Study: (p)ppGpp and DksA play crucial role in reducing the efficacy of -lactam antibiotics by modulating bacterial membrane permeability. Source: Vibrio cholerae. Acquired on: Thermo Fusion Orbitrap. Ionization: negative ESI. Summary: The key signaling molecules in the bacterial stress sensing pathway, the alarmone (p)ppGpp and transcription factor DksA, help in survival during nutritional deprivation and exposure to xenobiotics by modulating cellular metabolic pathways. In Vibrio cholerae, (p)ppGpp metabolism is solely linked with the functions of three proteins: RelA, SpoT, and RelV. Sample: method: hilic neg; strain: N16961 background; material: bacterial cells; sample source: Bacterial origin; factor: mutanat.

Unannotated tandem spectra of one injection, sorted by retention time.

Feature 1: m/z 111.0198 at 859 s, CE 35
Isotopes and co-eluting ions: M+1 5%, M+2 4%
<Mz>84.9673 86.0696 98.1213 111.0194</Mz>
<I>380 431 405 999</I>

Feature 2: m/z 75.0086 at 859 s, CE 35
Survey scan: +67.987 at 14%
<Mz>51.2106 54.6160 55.5397 60.4395 70.9995 75.0083</Mz>
<I>370 362 400 361 391 999</I>

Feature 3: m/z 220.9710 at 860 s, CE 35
<Mz>59.0133 60.9203 154.1567 166.9836 202.2459</Mz>
<I>999 369 428 427 331</I>

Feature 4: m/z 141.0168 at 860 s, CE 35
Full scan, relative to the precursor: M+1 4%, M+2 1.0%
<Mz>59.0135</Mz>
<I>999</I>

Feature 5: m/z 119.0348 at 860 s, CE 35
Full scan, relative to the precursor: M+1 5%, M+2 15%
<Mz>59.0135</Mz>
<I>999</I>

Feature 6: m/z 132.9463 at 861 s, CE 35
<Mz>59.0135 115.0031 119.9479 123.8533</Mz>
<I>999 151 129 139</I>

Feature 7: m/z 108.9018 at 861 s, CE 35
<Mz>93.1296 97.0635 97.0670 97.1939</Mz>
<I>999 834 803 856</I>

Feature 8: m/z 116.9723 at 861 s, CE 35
<Mz>50.0418 59.0134 64.9173 74.0219 75.0084 111.0032</Mz>
<I>400 999 407 385 552 486</I>

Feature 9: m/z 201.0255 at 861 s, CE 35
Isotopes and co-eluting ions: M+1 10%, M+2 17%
<Mz>57.9340 59.0135 93.9190 100.8516 124.1515 172.0988</Mz>
<I>113 999 95 110 97 113</I>

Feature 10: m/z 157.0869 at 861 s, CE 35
<Mz>59.0135</Mz>
<I>999</I>

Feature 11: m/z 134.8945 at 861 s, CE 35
<Mz>57.0633 59.0135 65.0140 81.0022 99.9251 134.8937</Mz>
<I>426 999 451 403 604 720</I>

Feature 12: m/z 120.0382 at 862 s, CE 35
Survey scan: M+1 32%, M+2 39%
<Mz>59.0135 60.0168</Mz>
<I>999 124</I>

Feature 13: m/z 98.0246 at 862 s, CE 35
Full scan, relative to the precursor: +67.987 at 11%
<Mz>50.2456 57.7860 79.0290 93.3194</Mz>
<I>999 740 731 743</I>

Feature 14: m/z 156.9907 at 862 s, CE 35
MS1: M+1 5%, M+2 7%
<Mz>59.0135</Mz>
<I>999</I>

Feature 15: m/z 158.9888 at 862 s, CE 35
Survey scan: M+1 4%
<Mz>59.0135 60.0168 61.0176</Mz>
<I>999 31 58</I>

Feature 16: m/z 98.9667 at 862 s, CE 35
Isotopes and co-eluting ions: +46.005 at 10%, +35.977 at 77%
<Mz>54.2024 59.3867 60.9927 62.6305 75.6462 79.2060 82.7541 84.0140 85.3904 86.8557 91.9221</Mz>
<I>180 176 999 185 211 218 179 180 187 190 170</I>

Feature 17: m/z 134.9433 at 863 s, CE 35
<Mz>50.0648 57.9635 59.0135 60.0598 72.9512 99.9248</Mz>
<I>465 439 999 471 414 637</I>

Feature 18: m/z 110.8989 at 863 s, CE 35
<Mz>50.3067 57.9675 72.7493 79.9929 82.5517 83.3272 87.5078</Mz>
<I>999 825 891 818 860 894 822</I>

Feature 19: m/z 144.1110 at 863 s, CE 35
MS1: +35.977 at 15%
<Mz>57.2434 60.7336 60.9121 61.9879 107.2018 107.3456 126.7800</Mz>
<I>376 408 395 999 449 425 471</I>

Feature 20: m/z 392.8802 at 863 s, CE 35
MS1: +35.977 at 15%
<Mz>56.0767 57.9288 59.0133 105.9379 113.1039 136.8523 156.9904 213.8097 227.0117 271.8646</Mz>
<I>225 241 999 245 261 223 579 262 289 234</I>

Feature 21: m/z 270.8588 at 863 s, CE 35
<Mz>59.0135 83.0602 119.9243 125.0399 134.1657 230.2004 264.2946</Mz>
<I>999 746 893 724 885 755 839</I>

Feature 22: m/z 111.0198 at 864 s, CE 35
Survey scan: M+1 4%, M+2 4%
<Mz>58.9554 66.7828 70.5552 86.2290 91.6375 111.0195</Mz>
<I>542 564 516 528 613 999</I>

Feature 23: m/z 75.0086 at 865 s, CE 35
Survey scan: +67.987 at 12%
<Mz>52.4353 54.4420 55.4452 63.1478 63.8530 69.4954 75.0082</Mz>
<I>519 622 479 521 547 486 999</I>

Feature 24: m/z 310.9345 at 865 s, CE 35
<Mz>59.0133 63.0585 68.9060 69.0265 183.0112 196.0739</Mz>
<I>999 336 356 477 936 351</I>

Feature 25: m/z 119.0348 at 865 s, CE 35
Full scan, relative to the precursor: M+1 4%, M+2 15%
<Mz>59.0135</Mz>
<I>999</I>

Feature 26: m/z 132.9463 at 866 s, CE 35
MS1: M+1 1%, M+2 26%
<Mz>50.8629 55.2221 58.4989 59.0134 62.0858 62.2128 69.8673 115.0030</Mz>
<I>223 123 133 999 163 146 154 188</I>

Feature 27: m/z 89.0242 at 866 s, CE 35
<Mz>51.1508 89.0238</Mz>
<I>539 999</I>

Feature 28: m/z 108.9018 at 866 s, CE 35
<Mz>50.2617 54.8917 60.3345 67.0296 80.5301 84.1099</Mz>
<I>917 834 788 999 913 833</I>

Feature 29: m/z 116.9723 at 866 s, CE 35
<Mz>53.2785 59.0134 61.7009 65.3108 68.5357 68.7130 73.0290 75.0883 95.6446 101.3768</Mz>
<I>427 999 375 469 397 386 662 403 401 368</I>

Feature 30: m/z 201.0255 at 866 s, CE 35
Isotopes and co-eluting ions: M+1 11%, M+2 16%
<Mz>57.0025 59.0135 82.9946 112.1439 140.9100 160.0184 181.9542</Mz>
<I>102 999 101 90 99 110 121</I>
